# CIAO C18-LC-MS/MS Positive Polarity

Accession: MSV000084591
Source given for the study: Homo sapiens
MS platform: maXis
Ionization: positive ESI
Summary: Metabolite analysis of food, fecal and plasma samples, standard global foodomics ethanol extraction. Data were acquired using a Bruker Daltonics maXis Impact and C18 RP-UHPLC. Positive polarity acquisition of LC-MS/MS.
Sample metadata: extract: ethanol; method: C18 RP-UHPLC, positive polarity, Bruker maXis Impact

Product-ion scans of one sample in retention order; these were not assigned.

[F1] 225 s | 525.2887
ms2:
- [525.2890, 100.0]
- [309.1326, 6.1]
- [295.1519, 9.3]
- [295.1128, 10.7]
- [283.1081, 7.1]
- [281.1353, 12.5]
- [279.1201, 16.0]
- [269.1349, 5.6]
- [267.1209, 24.6]
- [253.1402, 7.4]
- [237.1106, 5.7]
- [223.0962, 6.0]
- [209.0806, 9.3]
- [181.0848, 6.2]

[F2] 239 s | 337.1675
ms2:
- [337.1662, 10.6]
- [335.1835, 5.3]
- [335.1527, 6.1]
- [277.1447, 7.4]
- [209.0807, 16.4]
- [185.0540, 5.0]
- [183.0657, 7.4]
- [182.0821, 23.8]
- [165.0735, 5.6]
- [164.0704, 100.0]
- [137.0809, 5.9]
- [136.0754, 37.9]
- [124.0751, 18.8]
- [123.0805, 12.5]

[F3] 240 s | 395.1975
ms2:
- [395.1979, 3.7]
- [273.1321, 6.6]
- [272.1265, 32.1]
- [271.1205, 100.0]
- [226.1216, 12.3]
- [212.1085, 14.7]
- [124.0752, 3.2]
- [120.0813, 4.3]

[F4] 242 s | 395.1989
ms2:
- [273.1322, 7.0]
- [272.1260, 29.0]
- [271.1205, 100.0]
- [267.1169, 10.0]
- [226.1239, 18.3]
- [223.0982, 6.8]
- [212.1111, 7.7]
- [209.0787, 19.3]
- [183.0619, 6.1]
- [182.0921, 6.1]
- [176.0814, 6.7]
- [123.1170, 5.8]
- [123.0806, 8.3]
- [120.0861, 6.8]

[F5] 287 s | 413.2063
ms2:
- [289.1276, 13.6]
- [288.1237, 100.0]
- [273.1019, 4.2]
- [270.1147, 4.3]
- [255.1218, 5.9]
- [245.1314, 4.9]
- [237.1132, 3.9]
- [223.0915, 5.3]
- [209.0807, 14.4]
- [193.0834, 6.1]
- [123.0430, 7.9]
- [109.1021, 5.0]
- [97.0639, 3.8]
- [95.0504, 3.8]

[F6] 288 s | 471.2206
ms2:
- [471.2221, 4.8]
- [346.1486, 17.5]
- [345.1448, 100.0]
- [295.1518, 4.0]
- [283.1529, 4.1]
- [283.1137, 4.0]
- [267.1198, 8.5]
- [255.1264, 4.6]
- [223.0927, 5.0]
- [209.0784, 12.1]
- [179.1046, 4.7]
- [139.0082, 8.8]
- [137.0573, 4.3]
- [123.0420, 9.6]

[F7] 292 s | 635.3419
ms2:
- [589.3018, 11.7]
- [512.2727, 5.4]
- [511.2635, 10.3]
- [510.2597, 18.4]
- [466.2306, 7.4]
- [465.2238, 24.4]
- [464.2181, 25.2]
- [388.1935, 20.8]
- [387.1913, 100.0]
- [357.1484, 6.5]
- [341.1585, 6.0]
- [321.1692, 6.5]
- [209.0772, 9.3]
- [197.0784, 6.8]

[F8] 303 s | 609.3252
ms2:
- [485.2426, 9.0]
- [484.2434, 19.8]
- [317.1496, 8.5]
- [304.1740, 10.5]
- [303.1701, 43.2]
- [255.1206, 6.8]
- [209.0796, 9.5]
- [197.0804, 10.5]
- [182.0804, 11.6]
- [181.1028, 8.9]
- [180.1024, 100.0]
- [179.0690, 7.5]
- [137.0575, 8.5]
- [123.0420, 7.6]

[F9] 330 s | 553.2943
ms2:
- [553.2934, 100.0]
- [295.1166, 21.4]
- [267.1206, 27.9]
- [255.1216, 21.0]
- [251.1282, 21.9]
- [237.1111, 16.5]
- [209.0778, 19.2]
- [181.0842, 23.0]
- [139.0743, 18.1]
- [130.0861, 26.9]
- [123.0799, 16.5]
- [123.0404, 22.8]
- [97.0648, 15.3]
- [85.0292, 28.1]

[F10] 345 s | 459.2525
ms2:
- [400.1787, 10.3]
- [298.1501, 7.1]
- [269.1356, 3.2]
- [163.1168, 10.7]
- [162.1127, 100.0]
- [123.0808, 4.6]
- [123.0423, 7.0]
- [103.0384, 3.4]
- [97.0640, 3.1]

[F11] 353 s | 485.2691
ms2:
- [255.1214, 11.3]
- [239.1257, 9.4]
- [237.1090, 16.6]
- [223.0932, 12.9]
- [209.0796, 10.4]
- [195.1013, 15.3]
- [181.0851, 18.9]
- [163.1148, 21.4]
- [162.1126, 100.0]
- [137.0602, 9.6]
- [125.0631, 9.4]
- [123.0803, 13.2]
- [123.0427, 17.8]
- [95.0865, 11.1]

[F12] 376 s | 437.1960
ms2:
- [437.1945, 100.0]
- [435.2434, 4.9]
- [349.1610, 4.9]
- [307.1512, 7.2]
- [279.1562, 5.3]
- [223.0956, 5.7]
- [209.0807, 11.5]
- [181.0821, 5.1]
- [159.1184, 5.7]
- [139.0090, 6.4]
- [123.0818, 12.3]
- [123.0428, 13.1]
- [109.0642, 6.1]
- [97.0662, 5.1]

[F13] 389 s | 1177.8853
ms2:
- [786.5964, 6.1]
- [785.5915, 10.9]
- [376.2931, 4.2]
- [375.2899, 15.9]
- [359.2861, 3.5]
- [358.2828, 25.5]
- [357.2793, 100.0]
- [339.2693, 5.8]

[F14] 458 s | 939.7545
ms2:
- [641.4937, 9.1]
- [640.4905, 40.6]
- [639.4879, 100.0]
- [375.2418, 4.6]
- [358.2353, 5.2]
- [357.2322, 26.6]
- [340.2257, 5.3]
- [339.2219, 24.4]

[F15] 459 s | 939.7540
ms2:
- [641.4954, 9.5]
- [640.4905, 44.4]
- [639.4882, 100.0]
- [375.2437, 5.5]
- [358.2351, 5.3]
- [357.2319, 25.1]
- [340.2256, 4.3]
- [339.2209, 28.2]

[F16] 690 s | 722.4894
ms2:
- [685.4357, 16.5]
- [665.4593, 5.9]
- [664.4579, 32.4]
- [663.4539, 67.5]
- [609.3933, 6.2]
- [608.3954, 36.3]
- [607.3916, 93.9]
- [553.3325, 8.0]
- [552.3335, 40.2]
- [551.3295, 100.0]
- [497.2700, 5.7]
- [496.2701, 29.1]
- [495.2666, 91.5]
- [439.2039, 17.0]

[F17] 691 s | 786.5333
ms2:
- [664.4565, 15.4]
- [663.4543, 35.7]
- [608.3950, 18.1]
- [607.3907, 47.4]
- [552.3370, 15.3]
- [551.3290, 42.0]
- [496.2667, 13.3]
- [495.2661, 27.3]
- [439.2025, 6.1]
- [387.1999, 5.6]
- [329.1581, 5.6]
- [125.0905, 8.7]
- [124.0874, 100.0]
- [123.0416, 6.3]

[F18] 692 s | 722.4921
ms2:
- [685.4338, 16.5]
- [665.4585, 6.5]
- [664.4578, 31.6]
- [663.4542, 59.7]
- [609.3985, 6.6]
- [608.3946, 35.9]
- [607.3920, 89.8]
- [553.3352, 6.1]
- [552.3328, 40.4]
- [551.3289, 100.0]
- [497.2726, 5.4]
- [496.2708, 32.4]
- [495.2665, 87.8]
- [439.2046, 16.1]

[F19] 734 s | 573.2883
ms2:
- [341.1577, 29.6]
- [329.1581, 100.0]
- [313.1622, 52.9]
- [295.1509, 26.0]
- [255.1205, 65.2]
- [237.1090, 33.9]
- [221.1166, 24.7]
- [209.0794, 28.3]
- [197.0790, 56.9]
- [195.0997, 33.9]
- [183.0640, 27.2]
- [181.0844, 44.3]
- [137.0574, 31.9]
- [123.0423, 79.8]

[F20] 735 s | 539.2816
ms2:
- [539.2830, 45.8]
- [537.2651, 25.5]
- [295.1522, 40.3]
- [282.2794, 100.0]
- [255.1212, 25.1]
- [237.1102, 39.6]
- [235.1331, 39.7]
- [209.0788, 62.7]
- [195.0986, 42.2]
- [193.0823, 37.2]
- [181.0836, 53.5]
- [137.0576, 32.8]
- [124.0878, 33.8]
- [123.0419, 89.7]

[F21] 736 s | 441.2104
ms2:
- [439.2300, 31.8]
- [255.1214, 46.1]
- [237.1099, 64.5]
- [235.1301, 31.2]
- [223.0958, 31.4]
- [209.0787, 52.2]
- [197.0794, 34.2]
- [193.0836, 46.8]
- [183.0631, 33.4]
- [181.0826, 44.5]
- [179.0681, 32.5]
- [177.0878, 43.3]
- [137.0589, 35.8]
- [123.0421, 100.0]

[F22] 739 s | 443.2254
ms2:
- [443.2224, 39.0]
- [441.2070, 28.5]
- [313.1624, 30.4]
- [255.1203, 86.8]
- [237.1469, 36.7]
- [237.1082, 37.2]
- [235.1306, 31.6]
- [223.0947, 34.1]
- [209.0815, 29.1]
- [197.0780, 65.8]
- [183.0644, 45.6]
- [181.0839, 70.8]
- [137.0571, 36.9]
- [123.0421, 100.0]

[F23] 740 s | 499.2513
ms2:
- [499.2513, 35.4]
- [497.2726, 34.3]
- [255.1210, 71.3]
- [237.1103, 48.5]
- [223.0938, 38.7]
- [209.0779, 38.2]
- [197.0798, 49.4]
- [195.0994, 50.2]
- [193.0856, 40.7]
- [183.0631, 38.1]
- [181.0847, 81.8]
- [177.0903, 30.7]
- [137.0582, 36.9]
- [123.0422, 100.0]

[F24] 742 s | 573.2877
ms2:
- [573.2933, 30.8]
- [571.5016, 28.2]
- [329.1565, 79.5]
- [313.1627, 46.5]
- [255.1201, 65.6]
- [253.1037, 26.6]
- [237.1094, 38.6]
- [209.0780, 30.4]
- [197.0789, 32.9]
- [195.0997, 38.6]
- [183.0634, 34.0]
- [181.0842, 50.1]
- [137.0574, 37.5]
- [123.0418, 100.0]

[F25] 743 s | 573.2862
ms2:
- [573.2925, 33.8]
- [571.3081, 36.8]
- [329.1588, 100.0]
- [313.1618, 34.2]
- [255.1202, 65.5]
- [223.0963, 30.9]
- [209.0800, 41.1]
- [197.0784, 67.8]
- [195.1006, 45.9]
- [193.0845, 30.4]
- [183.0629, 33.3]
- [181.0846, 66.6]
- [137.0579, 62.4]
- [123.0420, 95.1]

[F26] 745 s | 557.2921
ms2:
- [295.1506, 33.5]
- [267.1194, 34.4]
- [255.1226, 50.7]
- [237.1100, 38.0]
- [235.1321, 38.4]
- [223.0960, 38.6]
- [209.0797, 42.1]
- [197.0799, 53.0]
- [195.1005, 37.6]
- [183.0634, 30.8]
- [181.0847, 57.0]
- [179.0692, 32.4]
- [137.0581, 49.8]
- [123.0422, 100.0]

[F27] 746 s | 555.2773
ms2:
- [555.2800, 37.6]
- [313.1636, 49.8]
- [295.1508, 56.2]
- [267.1216, 41.4]
- [255.1196, 38.8]
- [251.1254, 37.8]
- [237.1107, 59.2]
- [223.0946, 35.2]
- [209.0777, 42.0]
- [197.0785, 52.5]
- [195.1001, 59.9]
- [181.0855, 97.3]
- [137.0571, 54.8]
- [123.0426, 100.0]

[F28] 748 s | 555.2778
ms2:
- [555.2806, 28.8]
- [313.1634, 35.6]
- [295.1515, 33.5]
- [267.1215, 30.7]
- [255.1212, 41.5]
- [253.1045, 30.3]
- [237.1101, 45.2]
- [209.0789, 41.5]
- [195.1001, 46.8]
- [183.0649, 29.0]
- [181.0844, 68.2]
- [179.0678, 37.8]
- [137.0579, 57.1]
- [123.0419, 100.0]

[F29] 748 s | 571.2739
ms2:
- [329.1584, 60.2]
- [313.1604, 40.5]
- [311.1469, 28.6]
- [309.1695, 30.3]
- [267.1215, 36.6]
- [255.1218, 49.7]
- [253.1049, 32.9]
- [237.1107, 28.6]
- [209.0806, 52.4]
- [197.0790, 48.1]
- [195.1001, 35.2]
- [181.0848, 45.8]
- [137.0576, 46.9]
- [123.0425, 100.0]

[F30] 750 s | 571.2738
ms2:
- [329.1580, 70.4]
- [325.1651, 28.9]
- [313.1630, 55.6]
- [311.1481, 25.8]
- [255.1191, 49.8]
- [253.1050, 33.9]
- [237.1113, 37.8]
- [235.1343, 23.7]
- [209.0793, 42.4]
- [197.0792, 43.5]
- [183.0635, 34.5]
- [181.0842, 74.5]
- [137.0579, 36.8]
- [123.0424, 100.0]

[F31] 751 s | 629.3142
ms2:
- [341.1571, 22.0]
- [329.1578, 100.0]
- [325.1621, 27.2]
- [323.1485, 31.4]
- [313.1630, 41.8]
- [255.1203, 47.0]
- [223.0935, 24.2]
- [209.0781, 31.9]
- [197.0796, 31.0]
- [195.1014, 20.2]
- [181.0843, 34.0]
- [179.0684, 20.0]
- [137.0573, 33.2]
- [123.0424, 56.0]

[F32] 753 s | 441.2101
ms2:
- [311.1483, 31.3]
- [255.1189, 68.8]
- [251.1255, 41.0]
- [237.1109, 61.7]
- [235.1298, 41.5]
- [223.0942, 32.0]
- [209.0797, 61.7]
- [197.0799, 43.8]
- [183.0640, 45.9]
- [181.0855, 54.9]
- [179.0685, 44.9]
- [137.0590, 32.2]
- [123.0422, 100.0]
- [121.0625, 38.8]

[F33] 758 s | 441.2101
ms2:
- [441.2097, 49.8]
- [295.1523, 33.7]
- [255.1204, 52.9]
- [251.1251, 48.7]
- [237.1104, 47.4]
- [209.0798, 69.9]
- [197.0802, 27.5]
- [195.0988, 34.9]
- [193.0856, 48.9]
- [183.0645, 31.3]
- [181.0837, 71.4]
- [177.0896, 35.8]
- [137.0583, 36.5]
- [123.0425, 100.0]

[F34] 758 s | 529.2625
ms2:
- [329.1565, 45.5]
- [325.1607, 33.0]
- [283.1144, 34.7]
- [267.1207, 53.0]
- [255.1220, 38.1]
- [237.1085, 31.5]
- [211.0934, 29.4]
- [209.0798, 55.6]
- [197.0794, 61.1]
- [195.0991, 45.2]
- [181.0834, 51.6]
- [165.0526, 35.4]
- [137.0582, 45.9]
- [123.0424, 100.0]

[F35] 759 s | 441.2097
ms2:
- [439.2281, 29.0]
- [311.1454, 52.1]
- [295.1506, 29.8]
- [255.1205, 61.2]
- [237.1100, 43.7]
- [223.0957, 34.8]
- [209.0791, 59.9]
- [197.0778, 37.8]
- [195.0989, 31.5]
- [193.0846, 40.9]
- [183.0647, 28.9]
- [181.0853, 46.5]
- [177.0890, 33.6]
- [123.0423, 100.0]

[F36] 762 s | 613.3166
ms2:
- [611.3032, 31.6]
- [341.1566, 49.4]
- [329.1577, 100.0]
- [313.1615, 52.5]
- [295.1524, 47.6]
- [255.1219, 40.4]
- [237.1094, 43.0]
- [223.0961, 28.0]
- [209.0783, 43.8]
- [197.0786, 40.3]
- [195.0996, 34.7]
- [181.0842, 70.6]
- [137.0589, 34.7]
- [123.0416, 99.7]

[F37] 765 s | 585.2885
ms2:
- [341.1599, 29.5]
- [329.1570, 100.0]
- [313.1631, 33.9]
- [311.1469, 33.1]
- [295.1536, 26.6]
- [283.1160, 31.8]
- [267.1217, 38.9]
- [255.1215, 39.2]
- [209.0791, 61.9]
- [197.0794, 59.2]
- [195.1000, 27.2]
- [181.0844, 45.1]
- [137.0575, 41.8]
- [123.0430, 82.3]

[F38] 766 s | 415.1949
ms2:
- [415.1938, 29.3]
- [413.2202, 15.4]
- [325.1624, 16.2]
- [281.1331, 15.4]
- [267.1180, 19.2]
- [255.1208, 50.2]
- [223.0958, 36.2]
- [209.0790, 100.0]
- [207.1013, 15.1]
- [195.0994, 19.2]
- [193.0834, 15.0]
- [183.0641, 25.3]
- [137.0576, 18.3]
- [123.0421, 52.3]

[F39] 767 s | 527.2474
ms2:
- [525.2979, 37.5]
- [329.1595, 33.2]
- [281.1357, 29.7]
- [267.1198, 54.8]
- [255.1230, 55.7]
- [237.1116, 37.6]
- [223.0942, 43.3]
- [221.1165, 32.1]
- [209.0793, 57.1]
- [193.0842, 37.8]
- [181.0850, 73.0]
- [179.1053, 31.8]
- [137.0576, 40.2]
- [123.0426, 100.0]

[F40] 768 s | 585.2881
ms2:
- [583.3056, 27.9]
- [329.1570, 100.0]
- [313.1607, 38.6]
- [295.1526, 30.8]
- [267.1229, 34.1]
- [255.1213, 56.2]
- [237.1107, 27.4]
- [223.0955, 43.4]
- [209.0796, 58.3]
- [197.0791, 40.7]
- [195.0999, 36.6]
- [181.0838, 61.9]
- [137.0578, 45.5]
- [123.0419, 57.9]

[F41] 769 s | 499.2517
ms2:
- [369.1890, 32.1]
- [267.1211, 29.8]
- [255.1202, 61.0]
- [251.1266, 27.9]
- [237.1095, 45.8]
- [223.0964, 29.6]
- [209.0777, 33.1]
- [197.0798, 44.3]
- [195.1005, 39.5]
- [183.0643, 28.1]
- [181.0846, 68.0]
- [179.0685, 44.8]
- [137.0579, 27.9]
- [123.0426, 100.0]

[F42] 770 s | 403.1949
ms2:
- [403.1976, 18.2]
- [347.2553, 17.8]
- [317.2076, 14.1]
- [255.1208, 100.0]
- [237.1122, 10.9]
- [211.0956, 15.7]
- [197.0789, 48.1]
- [195.0966, 10.4]
- [183.0617, 32.8]
- [181.0852, 14.7]
- [179.1053, 9.9]
- [165.0524, 12.0]
- [137.0596, 17.0]
- [123.0425, 75.2]

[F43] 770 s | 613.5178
ms2:
- [613.5172, 100.0]
- [329.1585, 33.7]
- [313.1615, 12.6]
- [311.1490, 11.0]
- [309.1326, 11.7]
- [295.1530, 15.2]
- [255.1212, 14.6]
- [237.1123, 11.5]
- [209.0788, 14.6]
- [195.0997, 19.2]
- [183.0626, 12.2]
- [181.0847, 15.6]
- [137.0581, 10.4]
- [123.0420, 23.8]

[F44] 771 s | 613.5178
ms2:
- [613.5156, 100.0]
- [341.1560, 19.3]
- [329.1581, 40.4]
- [311.1474, 25.2]
- [295.1518, 19.7]
- [255.1206, 30.8]
- [237.1101, 17.9]
- [209.0788, 26.8]
- [197.0794, 19.7]
- [195.0993, 19.3]
- [183.0631, 16.7]
- [181.0842, 28.2]
- [137.0581, 19.2]
- [123.0423, 35.9]

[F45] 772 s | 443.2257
ms2:
- [443.2235, 40.8]
- [255.1201, 64.8]
- [237.1465, 30.4]
- [237.1104, 35.3]
- [235.1317, 29.3]
- [223.0951, 39.8]
- [209.0788, 45.0]
- [197.0772, 47.3]
- [195.0998, 29.8]
- [183.0621, 40.0]
- [181.0833, 75.1]
- [179.0693, 37.7]
- [137.0571, 30.7]
- [123.0417, 100.0]

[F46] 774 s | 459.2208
ms2:
- [457.2367, 24.4]
- [329.1587, 34.7]
- [325.1656, 24.8]
- [269.1377, 47.8]
- [267.1190, 27.6]
- [255.1204, 84.6]
- [197.0774, 69.7]
- [195.1002, 26.1]
- [183.0628, 58.9]
- [181.0841, 48.7]
- [179.0681, 23.3]
- [138.0652, 23.7]
- [137.0566, 39.8]
- [123.0414, 100.0]

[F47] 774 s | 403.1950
ms2:
- [403.1911, 30.9]
- [347.2590, 12.5]
- [329.1589, 22.8]
- [255.1217, 100.0]
- [211.0968, 19.1]
- [197.0795, 70.0]
- [195.1004, 26.6]
- [183.0639, 36.1]
- [179.0682, 19.5]
- [139.0721, 19.4]
- [137.0573, 37.9]
- [124.0432, 12.3]
- [123.0418, 91.5]
- [121.0639, 21.6]

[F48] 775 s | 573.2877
ms2:
- [571.2983, 28.3]
- [329.1572, 100.0]
- [313.1618, 47.0]
- [311.1471, 35.3]
- [295.1508, 26.9]
- [255.1223, 72.9]
- [237.1101, 41.6]
- [209.0812, 37.8]
- [197.0789, 62.4]
- [195.1000, 40.1]
- [183.0628, 32.4]
- [181.0838, 70.8]
- [137.0577, 83.9]
- [123.0424, 93.4]

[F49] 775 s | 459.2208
ms2:
- [269.1366, 50.4]
- [255.1204, 88.6]
- [251.1283, 24.2]
- [209.0812, 20.1]
- [197.0783, 50.8]
- [195.1001, 36.7]
- [193.0847, 28.0]
- [183.0611, 61.1]
- [181.0835, 45.7]
- [179.0680, 24.0]
- [165.0519, 21.0]
- [137.0581, 60.6]
- [123.0419, 100.0]
- [121.0629, 23.6]

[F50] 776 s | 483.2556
ms2:
- [483.2578, 35.3]
- [291.1565, 21.4]
- [255.1212, 28.7]
- [251.1261, 24.5]
- [237.1108, 65.5]
- [235.1297, 33.7]
- [223.0933, 34.7]
- [209.0790, 45.2]
- [197.0788, 26.2]
- [195.0996, 38.0]
- [193.0845, 34.8]
- [181.0839, 64.4]
- [137.0581, 26.5]
- [123.0419, 100.0]

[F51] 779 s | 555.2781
ms2:
- [553.2881, 36.2]
- [311.1454, 34.1]
- [295.1518, 40.7]
- [255.1221, 33.9]
- [237.1104, 57.3]
- [235.1308, 35.1]
- [223.0940, 45.6]
- [209.0773, 35.4]
- [197.0787, 37.4]
- [195.0988, 53.3]
- [193.0844, 35.5]
- [181.0829, 67.3]
- [137.0572, 34.3]
- [123.0422, 100.0]

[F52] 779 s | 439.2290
ms2:
- [439.2310, 47.3]
- [437.2153, 45.2]
- [267.1194, 56.6]
- [251.1264, 32.6]
- [237.1105, 61.0]
- [223.0948, 35.8]
- [209.0790, 62.7]
- [195.0992, 49.9]
- [193.0844, 53.8]
- [181.0835, 46.6]
- [177.0890, 52.0]
- [163.0727, 38.3]
- [137.0587, 34.4]
- [123.0421, 100.0]

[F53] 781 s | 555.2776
ms2:
- [553.2867, 36.7]
- [311.1462, 41.8]
- [309.1309, 31.9]
- [295.1532, 35.9]
- [237.1101, 43.3]
- [235.1300, 39.7]
- [223.0951, 32.4]
- [209.0796, 48.8]
- [197.0803, 32.4]
- [195.0989, 43.2]
- [193.0837, 38.9]
- [181.0834, 79.5]
- [137.0570, 45.3]
- [123.0422, 100.0]

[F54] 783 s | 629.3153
ms2:
- [341.1572, 23.8]
- [329.1573, 100.0]
- [323.1466, 25.6]
- [313.1626, 31.2]
- [255.1208, 37.1]
- [251.1257, 21.3]
- [237.1121, 23.2]
- [209.0797, 25.1]
- [197.0788, 38.7]
- [195.1007, 28.1]
- [183.0643, 26.8]
- [181.0842, 42.0]
- [137.0568, 25.4]
- [123.0421, 50.7]

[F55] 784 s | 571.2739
ms2:
- [329.1565, 53.5]
- [313.1625, 40.3]
- [267.1197, 39.0]
- [255.1205, 63.2]
- [237.1110, 38.1]
- [223.0933, 30.7]
- [209.0801, 55.5]
- [197.0791, 40.4]
- [195.0989, 43.6]
- [193.0824, 32.3]
- [183.0636, 36.1]
- [181.0831, 51.7]
- [137.0565, 35.8]
- [123.0428, 100.0]

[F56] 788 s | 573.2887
ms2:
- [571.3044, 38.9]
- [329.1574, 68.1]
- [313.1642, 43.3]
- [295.1533, 36.7]
- [267.1197, 35.4]
- [255.1223, 95.2]
- [237.1094, 39.0]
- [223.0957, 40.2]
- [209.0797, 61.3]
- [197.0782, 88.7]
- [195.1004, 48.8]
- [181.0845, 100.0]
- [137.0574, 62.3]
- [123.0426, 91.9]

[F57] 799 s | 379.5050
ms2:
- [373.9626, 13.4]
- [353.9620, 9.7]
- [247.9362, 9.7]
- [245.9381, 9.3]
- [229.9226, 8.8]
- [186.9662, 11.5]
- [172.9918, 21.5]
- [157.0180, 10.7]
- [140.9972, 9.9]
- [133.9691, 20.5]
- [123.0819, 20.4]
- [115.9605, 100.0]
- [97.0650, 12.0]
- [74.9319, 15.8]
